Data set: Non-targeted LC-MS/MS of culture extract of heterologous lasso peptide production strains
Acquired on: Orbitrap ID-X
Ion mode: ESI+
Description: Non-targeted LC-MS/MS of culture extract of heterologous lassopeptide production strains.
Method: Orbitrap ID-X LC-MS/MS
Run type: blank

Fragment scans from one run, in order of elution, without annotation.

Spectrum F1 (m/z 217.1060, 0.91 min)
55.0543 , 92
59.0491 , 5
67.0542 , 8
69.0700 , 6
72.0444 , 11
72.9370 , 5
83.0491 , 100
83.0855 , 5
85.0647 , 8
87.0440 , 15
89.0233 , 11
90.9476 , 6
99.0439 , 6
101.0597 , 29
111.0440 , 73
113.0596 , 14
116.9634 , 6
127.0753 , 16
129.0545 , 16
155.0703 , 98
173.0808 , 24
217.1050 , 99

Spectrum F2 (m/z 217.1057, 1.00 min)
55.0543 , 38
67.0542 , 4
72.0444 , 4
72.9371 , 5
83.0491 , 47
85.0648 , 4
87.0440 , 7
89.0233 , 5
90.9477 , 5
99.0441 , 3
101.0597 , 11
105.0698 , 4
111.0440 , 33
113.0595 , 5
116.9633 , 6
127.0752 , 5
129.0546 , 6
129.0699 , 4
132.9586 , 4
155.0703 , 46
173.0811 , 9
217.1051 , 100

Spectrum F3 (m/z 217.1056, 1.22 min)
55.0541 , 37
57.0699 , 2
59.0489 , 2
67.0540 , 4
72.0444 , 3
83.0489 , 38
85.0645 , 4
87.0439 , 7
89.0230 , 6
90.9474 , 3
91.0542 , 2
101.0594 , 11
105.0696 , 3
111.0438 , 31
113.0595 , 5
116.9631 , 3
127.0753 , 5
129.0545 , 6
129.0700 , 3
155.0702 , 40
173.0807 , 10
217.1051 , 100

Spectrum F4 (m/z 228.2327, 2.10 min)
55.0545 , 5
57.0702 , 37
60.0447 , 8
71.0858 , 5
72.0447 , 17
95.0855 , 4
102.0919 , 11
116.1078 , 17
130.1232 , 5
144.1391 , 4
199.9344 , 4
228.2346 , 100

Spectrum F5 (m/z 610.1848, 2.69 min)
91.0064 , 5
91.0571 , 16
149.0454 , 18
159.0084 , 6
167.0557 , 7
221.0848 , 26
239.0953 , 12
281.0535 , 15
285.0112 , 26
299.0627 , 22
355.0712 , 100
415.0386 , 7
418.9936 , 7
443.8135 , 6
595.0712 , 6

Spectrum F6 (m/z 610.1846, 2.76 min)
91.0573 , 9
137.0234 , 5
149.0447 , 14
185.9226 , 6
221.0850 , 26
239.0950 , 17
281.0530 , 17
285.0117 , 25
299.0627 , 23
355.0712 , 100

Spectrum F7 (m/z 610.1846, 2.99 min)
91.0572 , 14
149.0452 , 13
221.0852 , 26
239.0952 , 23
268.9788 , 8
281.0529 , 10
285.0107 , 26
299.0631 , 28
355.0713 , 100
382.9490 , 6
415.0402 , 7

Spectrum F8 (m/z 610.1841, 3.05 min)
89.9716 , 5
91.0573 , 13
114.0839 , 6
149.0450 , 12
199.1794 , 6
221.0852 , 28
239.0963 , 15
268.9804 , 7
281.0529 , 11
285.0115 , 22
299.0630 , 22
355.0714 , 100
418.9979 , 7
477.7211 , 6

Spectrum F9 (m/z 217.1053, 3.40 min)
55.0540 , 16
83.0488 , 13
83.0852 , 3
90.0036 , 3
91.0541 , 3
95.0852 , 3
101.0595 , 3
111.0438 , 13
155.0699 , 14
173.0815 , 4
217.1050 , 100

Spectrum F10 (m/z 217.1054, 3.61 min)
55.0540 , 16
64.0066 , 3
83.0488 , 13
91.0540 , 5
101.0594 , 3
111.0439 , 9
119.0849 , 4
129.0544 , 4
155.0703 , 12
156.0471 , 3
173.0810 , 3
217.1049 , 100

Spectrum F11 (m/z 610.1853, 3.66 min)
91.0573 , 11
140.8608 , 6
149.0452 , 14
167.0555 , 8
193.8160 , 6
221.0852 , 22
239.0954 , 23
268.9812 , 9
281.0526 , 10
285.0115 , 27
299.0630 , 18
355.0710 , 100
355.1176 , 8
476.4980 , 8
510.9916 , 6

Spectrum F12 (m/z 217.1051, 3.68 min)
55.0540 , 15
83.0488 , 15
101.0590 , 4
111.0437 , 7
155.0702 , 12
217.1050 , 100

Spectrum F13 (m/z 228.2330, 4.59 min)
55.0546 , 9
57.0701 , 36
60.0447 , 6
67.0545 , 6
71.0858 , 8
72.0448 , 14
81.0701 , 5
95.0859 , 5
98.8666 , 4
102.0917 , 8
116.1078 , 18
130.1235 , 8
228.2346 , 100

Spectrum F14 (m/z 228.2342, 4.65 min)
55.0544 , 7
57.0702 , 27
60.0445 , 5
67.0545 , 7
71.0857 , 7
72.0448 , 13
81.0701 , 4
95.0862 , 7
102.0918 , 10
109.1020 , 5
116.1077 , 12
130.1228 , 6
228.2346 , 100

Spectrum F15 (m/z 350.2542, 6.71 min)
86.1026 , 6
87.0629 , 16
91.0215 , 16
103.0233 , 6
105.0736 , 59
109.0321 , 9
115.0945 , 89
133.1051 , 91
135.0843 , 24
143.0896 , 57
171.1213 , 100
218.1586 , 14
225.8114 , 6

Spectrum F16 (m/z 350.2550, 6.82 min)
87.0623 , 22
91.0208 , 19
105.0729 , 55
107.0522 , 10
109.0314 , 16
115.0937 , 90
117.0731 , 8
133.1043 , 99
135.0732 , 5
135.0837 , 28
136.9681 , 5
143.0887 , 65
151.1779 , 5
156.1200 , 10
171.1202 , 100
222.2021 , 5
280.3282 , 6

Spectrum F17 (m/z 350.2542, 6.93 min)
75.0257 , 4
87.0623 , 24
91.0208 , 14
105.0729 , 37
107.0525 , 10
109.0315 , 15
115.0938 , 74
133.1043 , 87
135.0835 , 18
138.0074 , 4
143.0887 , 72
156.1200 , 6
169.9584 , 4
171.1202 , 100
218.1586 , 5

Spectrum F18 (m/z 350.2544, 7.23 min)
75.0261 , 4
77.0418 , 4
87.0623 , 21
91.0208 , 18
105.0729 , 47
107.0520 , 9
109.0315 , 14
115.0936 , 78
117.0730 , 5
133.0322 , 3
133.1043 , 95
135.0836 , 21
143.0887 , 62
144.1198 , 5
156.1214 , 4
171.1202 , 100
214.1928 , 3
218.1574 , 5
350.2564 , 3

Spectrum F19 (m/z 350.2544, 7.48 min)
62.9897 , 3
75.0260 , 3
77.0415 , 4
87.0622 , 19
91.0207 , 15
103.0572 , 3
105.0728 , 42
107.0520 , 10
109.0314 , 14
115.0570 , 4
115.0935 , 71
117.0727 , 6
133.0314 , 2
133.1042 , 94
135.0835 , 20
143.0886 , 57
144.1206 , 3
156.1205 , 6
171.1201 , 100
218.1580 , 5
264.7550 , 2
350.2530 , 3

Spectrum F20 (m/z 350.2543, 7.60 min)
62.9896 , 3
75.0259 , 3
77.0414 , 4
87.0622 , 23
91.0208 , 19
93.0364 , 2
96.9952 , 2
103.0568 , 3
105.0728 , 45
107.0520 , 8
109.0313 , 15
115.0935 , 79
117.0726 , 6
121.0678 , 3
133.1042 , 93
135.0834 , 23
143.0885 , 63
144.1207 , 3
156.1201 , 5
171.1200 , 100
218.1574 , 7
350.2544 , 4

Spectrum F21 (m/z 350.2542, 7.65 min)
75.0261 , 3
77.0415 , 2
87.0622 , 5
91.0207 , 5
93.0364 , 3
103.0573 , 2
105.0728 , 38
107.0522 , 6
109.0313 , 17
115.0936 , 16
121.0677 , 4
128.0887 , 2
133.0308 , 2
133.1042 , 100
135.0835 , 19
143.0886 , 44
144.1197 , 2
151.1148 , 3
156.1205 , 6
171.1200 , 72
218.1570 , 3
350.2535 , 3

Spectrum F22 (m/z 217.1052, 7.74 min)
55.0542 , 15
57.0699 , 6
67.0541 , 10
78.1136 , 4
79.0541 , 6
81.0699 , 9
83.0487 , 4
88.9985 , 4
91.0541 , 14
95.0855 , 9
100.1214 , 4
101.0596 , 4
105.0698 , 12
107.0850 , 5
111.0447 , 4
119.0856 , 9
121.1017 , 5
133.1010 , 9
135.1174 , 7
147.1173 , 6
217.1054 , 100

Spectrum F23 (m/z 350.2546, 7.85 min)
62.9897 , 2
75.0259 , 2
77.0418 , 2
87.0623 , 4
91.0207 , 5
93.0364 , 3
105.0728 , 40
107.0521 , 7
109.0313 , 17
115.0936 , 15
121.0678 , 4
128.0889 , 2
133.1042 , 100
135.0835 , 18
142.9781 , 2
143.0886 , 42
144.1201 , 3
151.1149 , 2
156.1202 , 6
171.1201 , 73
218.1577 , 4
350.2556 , 3

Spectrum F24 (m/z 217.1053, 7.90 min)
55.0542 , 11
67.0542 , 7
79.0197 , 3
79.0542 , 6
81.0698 , 8
91.0540 , 10
93.0698 , 8
95.0855 , 10
105.0696 , 10
119.0856 , 7
121.1006 , 4
133.1011 , 11
147.1169 , 6
155.0700 , 5
169.1627 , 4
217.1054 , 100

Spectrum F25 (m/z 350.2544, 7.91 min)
75.0259 , 3
77.0415 , 3
87.0623 , 3
91.0208 , 5
93.0365 , 3
96.9949 , 1
105.0728 , 42
107.0520 , 7
109.0313 , 20
115.0936 , 16
121.0678 , 4
128.0891 , 3
133.1042 , 100
134.1000 , 2
135.0835 , 20
143.0886 , 45
144.1205 , 3
151.1143 , 3
156.1202 , 7
171.1201 , 75
218.1574 , 4
350.2564 , 2

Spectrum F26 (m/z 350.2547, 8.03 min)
62.9895 , 2
75.0259 , 3
77.0415 , 2
87.0624 , 4
91.0208 , 7
93.0365 , 3
105.0728 , 41
107.0521 , 7
109.0313 , 18
115.0936 , 16
121.0677 , 4
128.0890 , 2
133.1042 , 100
134.0993 , 2
135.0835 , 18
143.0886 , 44
144.1204 , 3
151.1151 , 2
156.1203 , 8
171.1201 , 70
218.1578 , 4
350.2543 , 2

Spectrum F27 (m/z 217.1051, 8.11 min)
55.0545 , 7
67.0546 , 8
79.0548 , 4
81.0702 , 10
81.9052 , 3
91.0547 , 11
93.0705 , 7
95.0857 , 5
105.0705 , 11
107.0861 , 5
119.0857 , 5
121.1018 , 6
133.1020 , 8
147.1177 , 5
198.9067 , 4
217.1067 , 100

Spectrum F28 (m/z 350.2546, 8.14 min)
62.9895 , 2
75.0258 , 2
87.0623 , 4
91.0207 , 6
93.0364 , 2
105.0728 , 41
107.0520 , 7
109.0313 , 18
115.0936 , 16
121.0677 , 4
128.0889 , 2
133.0314 , 2
133.1042 , 100
134.0992 , 2
135.0834 , 19
143.0886 , 47
144.1203 , 3
151.1148 , 2
156.1204 , 7
171.1200 , 76
218.1579 , 3
350.2549 , 3

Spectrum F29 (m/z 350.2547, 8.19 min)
62.9896 , 2
75.0259 , 2
77.0415 , 3
87.0624 , 4
91.0208 , 6
93.0366 , 3
105.0728 , 41
107.0521 , 7
109.0314 , 18
115.0937 , 17
121.0677 , 3
128.0890 , 2
133.1042 , 100
134.0995 , 2
135.0835 , 20
143.0887 , 46
144.1204 , 3
151.1148 , 3
156.1204 , 7
171.1201 , 75
218.1574 , 4
350.2552 , 3

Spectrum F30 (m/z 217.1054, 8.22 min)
55.0542 , 11
57.0700 , 5
67.0545 , 8
79.0542 , 8
81.0698 , 10
91.0542 , 11
93.0700 , 7
95.0855 , 7
105.0698 , 10
107.0854 , 5
109.1014 , 5
119.0858 , 11
133.1011 , 11
142.1277 , 3
147.1169 , 6
161.1328 , 6
217.1056 , 100

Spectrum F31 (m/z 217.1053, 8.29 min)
55.0542 , 10
57.9510 , 3
67.0541 , 7
69.0698 , 7
79.0541 , 8
81.0696 , 11
83.0496 , 4
91.0541 , 13
93.0700 , 8
93.8700 , 4
95.0855 , 10
105.0699 , 10
106.8880 , 3
107.0854 , 6
119.0855 , 9
119.9690 , 4
121.1007 , 5
133.1016 , 6
147.1168 , 6
185.8109 , 3
217.1054 , 100

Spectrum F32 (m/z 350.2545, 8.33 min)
62.9894 , 2
75.0259 , 2
77.0415 , 2
87.0623 , 4
91.0207 , 7
93.0364 , 3
105.0728 , 41
107.0520 , 7
109.0313 , 19
115.0936 , 18
121.0677 , 3
128.0888 , 2
133.1042 , 100
134.0993 , 2
135.0835 , 19
143.0886 , 47
144.1202 , 3
151.1150 , 2
156.1203 , 8
171.1201 , 73
218.1576 , 5
350.2556 , 2

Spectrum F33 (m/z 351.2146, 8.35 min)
75.0261 , 5
87.0622 , 26
88.0616 , 7
91.0207 , 21
105.0728 , 57
106.0722 , 10
106.0768 , 7
107.0522 , 9
109.0312 , 23
115.0936 , 83
116.0958 , 27
117.0729 , 8
133.1041 , 100
134.1060 , 44
135.0834 , 26
136.0851 , 9
143.0885 , 63
144.0903 , 37
156.1201 , 5
171.1200 , 85
172.1221 , 75
351.2136 , 5

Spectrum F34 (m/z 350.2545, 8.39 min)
62.9895 , 2
75.0258 , 3
77.0415 , 2
87.0623 , 5
91.0208 , 6
93.0365 , 3
105.0728 , 40
107.0521 , 7
109.0314 , 20
115.0937 , 18
121.0678 , 3
128.0889 , 3
133.1042 , 100
134.0996 , 2
135.0835 , 18
143.0886 , 46
144.1203 , 2
151.1149 , 2
156.1203 , 8
171.1201 , 71
218.1577 , 5
350.2551 , 2

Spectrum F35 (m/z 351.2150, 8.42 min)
77.0416 , 5
87.0624 , 30
88.0618 , 6
91.0209 , 24
105.0730 , 52
106.0726 , 10
107.0523 , 8
109.0315 , 23
110.0313 , 6
115.0938 , 87
116.0960 , 30
117.0730 , 6
133.1043 , 100
134.1061 , 42
135.0836 , 25
136.0854 , 8
143.0887 , 64
144.0908 , 40
156.1200 , 7
171.1201 , 83
172.1224 , 81
219.1604 , 5

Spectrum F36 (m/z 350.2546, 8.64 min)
62.9896 , 2
75.0260 , 3
77.0417 , 3
87.0624 , 5
91.0209 , 7
93.0365 , 3
105.0730 , 44
107.0522 , 7
109.0315 , 19
115.0938 , 21
121.0679 , 4
128.0889 , 3
133.0317 , 2
133.1043 , 100
134.0996 , 2
135.0836 , 19
143.0887 , 47
144.1203 , 3
156.1204 , 9
171.1201 , 74
218.1575 , 4
350.2550 , 3

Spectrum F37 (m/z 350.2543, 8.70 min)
62.9896 , 2
75.0260 , 3
77.0416 , 2
87.0624 , 6
91.0209 , 7
93.0365 , 3
103.0573 , 2
105.0729 , 42
107.0522 , 7
109.0315 , 19
115.0937 , 21
121.0679 , 4
128.0890 , 3
133.1043 , 100
134.0995 , 2
135.0835 , 20
143.0887 , 46
144.1203 , 3
156.1204 , 8
171.1201 , 75
218.1575 , 4
350.2547 , 3

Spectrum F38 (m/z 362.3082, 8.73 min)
64.0783 , 2
67.0240 , 2
69.0697 , 4
71.0852 , 7
78.9844 , 14
83.0856 , 4
85.1011 , 4
96.0111 , 43
96.9950 , 100
120.0114 , 4
149.0630 , 11
163.0791 , 5
245.2004 , 2
344.2992 , 20
362.3098 , 6

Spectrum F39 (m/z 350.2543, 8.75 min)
62.9897 , 2
75.0260 , 3
77.0417 , 3
87.0625 , 6
91.0209 , 7
93.0366 , 3
103.0573 , 2
105.0730 , 43
107.0522 , 7
109.0315 , 19
115.0938 , 22
121.0679 , 4
128.0890 , 3
133.1043 , 100
134.0995 , 2
135.0835 , 20
143.0887 , 49
144.1203 , 2
156.1203 , 9
171.1200 , 77
218.1572 , 5
350.2537 , 3

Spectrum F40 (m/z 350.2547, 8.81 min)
62.9898 , 2
75.0261 , 3
77.0417 , 3
87.0625 , 7
91.0210 , 8
93.0367 , 3
103.0574 , 2
105.0731 , 43
107.0523 , 7
109.0316 , 20
115.0939 , 25
121.0681 , 4
128.0891 , 3
133.1044 , 100
134.0997 , 2
135.0837 , 20
143.0888 , 50
144.1205 , 3
156.1205 , 9
171.1202 , 77
218.1576 , 5
350.2548 , 3

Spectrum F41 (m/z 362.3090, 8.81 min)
69.0701 , 4
71.0859 , 9
78.9851 , 20
83.0854 , 3
85.1016 , 3
96.0117 , 44
96.9957 , 100
97.1015 , 3
120.0120 , 7
135.0483 , 2
149.0639 , 14
163.0797 , 5
302.1968 , 2
344.3018 , 25
345.2847 , 3
357.8116 , 2
362.3131 , 9

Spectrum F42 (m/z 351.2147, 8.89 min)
75.0259 , 6
87.0623 , 35
88.0618 , 7
91.0208 , 25
105.0728 , 53
106.0727 , 11
107.0521 , 12
109.0314 , 24
115.0936 , 100
116.0958 , 35
117.0729 , 9
133.1043 , 98
134.1062 , 45
135.0835 , 25
136.0852 , 11
143.0887 , 67
144.0908 , 41
156.1204 , 9
171.1201 , 91
172.1224 , 92
218.1579 , 6
219.1598 , 6

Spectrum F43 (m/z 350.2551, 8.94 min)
62.9898 , 2
75.0262 , 2
77.0418 , 2
87.0628 , 2
91.0211 , 4
93.0367 , 3
105.0731 , 40
107.0524 , 6
109.0317 , 19
115.0940 , 9
121.0681 , 4
128.0892 , 3
132.0478 , 2
133.1045 , 100
134.0997 , 2
135.0837 , 18
143.0889 , 43
144.1204 , 2
156.1205 , 11
171.1203 , 68
218.1577 , 4
350.2547 , 3

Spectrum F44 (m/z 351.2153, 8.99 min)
75.0259 , 7
87.0623 , 34
88.0617 , 7
91.0208 , 27
105.0728 , 56
106.0726 , 11
107.0521 , 12
109.0314 , 24
115.0936 , 99
116.0958 , 35
117.0729 , 9
133.1043 , 100
134.1061 , 47
135.0835 , 25
136.0853 , 10
143.0887 , 70
144.0906 , 42
156.1204 , 9
171.1202 , 92
172.1224 , 92
218.1576 , 6
219.1598 , 6

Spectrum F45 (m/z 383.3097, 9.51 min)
69.0446 , 26
74.9378 , 3
96.9950 , 3
115.9640 , 100
131.0271 , 8
147.0224 , 15
156.0119 , 4
181.0524 , 5
195.0684 , 4
237.1157 , 7
347.2898 , 3
383.3113 , 50

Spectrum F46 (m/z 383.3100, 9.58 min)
69.0446 , 32
74.9373 , 4
115.9641 , 100
131.0274 , 11
133.9746 , 6
141.9966 , 5
147.0223 , 16
157.9751 , 4
170.0277 , 3
177.8003 , 3
237.1140 , 6
261.9827 , 3
365.3011 , 5
383.3113 , 82

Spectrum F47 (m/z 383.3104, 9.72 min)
67.0541 , 5
69.0444 , 34
74.9376 , 4
81.0696 , 3
83.0850 , 3
96.9953 , 3
102.9079 , 3
115.9637 , 100
131.0268 , 14
133.9744 , 18
141.9960 , 5
147.0218 , 17
157.9747 , 5
160.0049 , 3
195.0677 , 5
229.0364 , 4
310.7785 , 3
365.2996 , 8
383.3098 , 99

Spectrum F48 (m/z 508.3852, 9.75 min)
71.0491 , 9
73.0647 , 10
83.0854 , 5
87.0443 , 4
96.9953 , 11
104.0706 , 100
111.0107 , 5
119.0160 , 11
147.0475 , 5
149.0265 , 4
151.0243 , 34
153.0030 , 4
161.9712 , 5
169.0352 , 14
171.0145 , 5
191.0560 , 31
209.0665 , 22
371.2982 , 4
382.3159 , 9
400.3262 , 10
418.3372 , 20
508.3866 , 35

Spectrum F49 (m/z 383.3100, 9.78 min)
69.0444 , 34
69.0697 , 3
74.9373 , 7
115.9637 , 100
131.0267 , 15
133.9746 , 5
141.9953 , 5
145.0152 , 3
147.0216 , 22
157.9745 , 4
180.8403 , 3
199.2029 , 3
237.1149 , 3
347.2877 , 5
365.3020 , 6
383.3092 , 100

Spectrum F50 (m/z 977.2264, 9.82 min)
118.9822 , 5
136.8311 , 5
234.1403 , 7
709.0360 , 22
831.4433 , 8
931.0589 , 8
977.2354 , 100

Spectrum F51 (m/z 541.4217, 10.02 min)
89.0593 , 9
110.0812 , 2
118.9880 , 2
126.9637 , 2
133.0859 , 5
181.0349 , 6
193.0706 , 21
197.1894 , 5
198.1925 , 4
199.0452 , 7
201.2312 , 2
211.0815 , 24
327.2034 , 2
328.2006 , 2
421.9796 , 2
541.4218 , 100

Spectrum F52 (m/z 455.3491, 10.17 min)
69.0446 , 6
81.9841 , 2
89.0596 , 5
115.9640 , 7
151.0243 , 100
153.0039 , 3
169.0350 , 62
240.1537 , 2
314.2787 , 9
437.3051 , 12
439.3202 , 3
455.3488 , 97

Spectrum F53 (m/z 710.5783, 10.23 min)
81.0707 , 5
99.0821 , 15
101.0612 , 100
106.9939 , 3
173.1203 , 11
307.2700 , 19
384.7440 , 5
430.8152 , 3

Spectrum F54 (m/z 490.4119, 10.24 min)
115.9020 , 3
158.1362 , 17
165.0403 , 19
168.9977 , 5
171.0139 , 10
181.0351 , 76
183.0507 , 24
187.0092 , 8
191.0553 , 4
193.0716 , 30
199.0459 , 100
211.0822 , 35
240.9576 , 3
351.8037 , 4
358.3146 , 32
417.3276 , 7
435.3347 , 27
451.2297 , 5
464.4193 , 4
490.4159 , 29

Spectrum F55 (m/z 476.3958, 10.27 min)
89.0594 , 3
96.0107 , 20
96.9949 , 3
120.0844 , 2
144.1200 , 14
153.0026 , 3
165.0394 , 4
171.0143 , 3
181.0345 , 25
183.0506 , 8
193.0709 , 33
195.7788 , 2
199.0450 , 35
210.0981 , 5
211.0816 , 40
269.0003 , 2
315.9938 , 2
344.2979 , 100
435.3329 , 4
458.3847 , 16
476.3924 , 4

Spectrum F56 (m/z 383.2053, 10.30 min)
89.0597 , 5
94.9054 , 6
95.0858 , 8
97.1081 , 5
109.1015 , 5
121.1017 , 5
207.0648 , 6
214.8751 , 7
267.1224 , 16
281.1390 , 9
308.9031 , 13
327.1443 , 15
383.2075 , 100

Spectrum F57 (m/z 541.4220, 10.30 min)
89.0597 , 2
95.0601 , 1
95.0857 , 1
133.0858 , 1
171.0136 , 1
181.0348 , 1
183.0502 , 2
187.0084 , 1
193.0716 , 4
197.1903 , 1
199.0453 , 11
211.0819 , 37
223.1186 , 1
234.0977 , 1
234.8132 , 1
239.1133 , 3
327.2021 , 1
409.3302 , 1
447.3651 , 1
511.3775 , 1
541.4216 , 100

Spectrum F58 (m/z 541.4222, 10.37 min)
89.0596 , 2
113.0712 , 1
133.0858 , 1
171.0140 , 1
183.0503 , 2
187.0089 , 1
193.0714 , 4
198.1931 , 1
199.0454 , 10
211.0819 , 36
222.0626 , 1
223.1176 , 1
225.0624 , 1
234.0988 , 1
239.1135 , 2
327.2036 , 1
328.2050 , 1
409.3249 , 1
497.3928 , 1
511.3786 , 1
541.4216 , 100

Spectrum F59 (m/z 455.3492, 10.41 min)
69.0447 , 6
81.0699 , 1
89.0599 , 3
95.0854 , 1
109.1016 , 1
115.9640 , 3
121.1011 , 1
133.0860 , 1
135.0295 , 1
151.0242 , 96
153.0035 , 3
155.0195 , 1
169.0107 , 1
169.0349 , 55
171.0145 , 3
192.0510 , 3
195.1221 , 1
455.3489 , 100

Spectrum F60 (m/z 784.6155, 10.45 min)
93.9465 , 2
99.0803 , 11
101.0596 , 100
113.0786 , 2
122.8407 , 3
136.1329 , 3
145.0869 , 4
145.1220 , 4
173.1173 , 12
566.5671 , 4
738.0470 , 4

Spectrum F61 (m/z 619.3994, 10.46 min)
89.0599 , 6
243.0187 , 23
259.0134 , 18
271.0502 , 28
559.2872 , 4
619.4032 , 100

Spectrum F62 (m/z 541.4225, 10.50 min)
89.0596 , 1
133.0860 , 1
171.0142 , 1
181.0350 , 1
183.0503 , 2
187.0091 , 1
193.0713 , 4
199.0453 , 11
211.0818 , 37
223.1188 , 1
225.0609 , 1
234.0978 , 2
239.1133 , 2
497.3938 , 1
511.3757 , 1
541.4214 , 100

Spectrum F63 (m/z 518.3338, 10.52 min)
72.0807 , 3
81.0698 , 2
84.9123 , 1
86.0679 , 1
105.0696 , 4
133.0645 , 13
135.0801 , 69
149.1324 , 2
151.0750 , 13
186.8406 , 1
193.0708 , 3
211.0820 , 3
272.7851 , 1
293.1604 , 2
311.1679 , 100
386.3440 , 2
